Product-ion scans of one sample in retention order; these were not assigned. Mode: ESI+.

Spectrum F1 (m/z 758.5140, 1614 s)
758.5152 (100), 309.2798 (6), 310.2834 (2)

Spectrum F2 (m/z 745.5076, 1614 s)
745.5073 (100), 743.6177 (12), 742.6176 (3), 309.2795 (3), 708.9667 (2), 137.0686 (1), 283.2632 (1)

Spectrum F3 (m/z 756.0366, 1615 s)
309.2797 (100), 310.2835 (23), 756.0361 (8), 753.4940 (6), 753.9966 (4), 271.1500 (4), 81.0699 (4), 69.0701 (4), 311.2856 (3)

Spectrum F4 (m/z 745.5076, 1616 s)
745.5083 (100), 743.6182 (10), 309.2789 (3), 708.9656 (2), 283.2634 (2), 742.6139 (2), 137.0681 (2), 709.4689 (1), 310.2827 (1)

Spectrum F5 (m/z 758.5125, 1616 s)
758.5163 (100), 309.2797 (5), 310.2823 (2)

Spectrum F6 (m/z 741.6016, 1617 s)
137.0689 (100), 627.5335 (45), 708.4650 (25), 283.2640 (18), 628.5372 (16), 309.2798 (13), 708.9677 (12), 709.4660 (10), 138.0710 (9), 445.3400 (7), 723.6065 (6)

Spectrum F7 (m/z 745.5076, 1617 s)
745.5085 (100), 743.6198 (9), 742.6156 (2), 283.2641 (2), 309.2799 (2), 137.0695 (1), 709.4653 (1), 708.9655 (1), 310.2833 (1)

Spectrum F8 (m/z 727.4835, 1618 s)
727.4826 (100), 137.0682 (6)

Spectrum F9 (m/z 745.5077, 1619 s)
745.5080 (100), 743.6181 (13), 742.6138 (4), 708.9673 (2), 283.2636 (2), 137.0694 (2), 309.2793 (1), 709.4664 (1)

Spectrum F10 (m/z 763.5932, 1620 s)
763.5947 (100), 467.3233 (9), 177.0615 (4), 62.9819 (3), 761.0251 (3)

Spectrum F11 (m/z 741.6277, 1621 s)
137.0693 (100), 627.5337 (33), 708.4651 (22), 708.9651 (18), 628.5366 (18), 709.4675 (9), 138.0715 (6), 283.2645 (6), 445.3404 (6), 309.2814 (5)

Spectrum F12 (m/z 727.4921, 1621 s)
727.4837 (100), 137.0693 (9)

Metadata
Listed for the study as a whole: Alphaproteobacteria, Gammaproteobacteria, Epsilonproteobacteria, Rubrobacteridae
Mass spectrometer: maXis
Study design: Sixty difficult-to-grow marine and terrestrial bacterial strains from four phyla were cultivated and their intracellular metabolomes profiled by LC-MS/MS. The aim was to compare metabolic potential across strains and phyla and pre-select promising producers of novel natural products. The design has one extract per strain and no treatment groups.
This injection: extract: acetone extract of biomass; material: bacterial cells; method: C18 reversed phase, positive ESI, maXis QToF
Dataset: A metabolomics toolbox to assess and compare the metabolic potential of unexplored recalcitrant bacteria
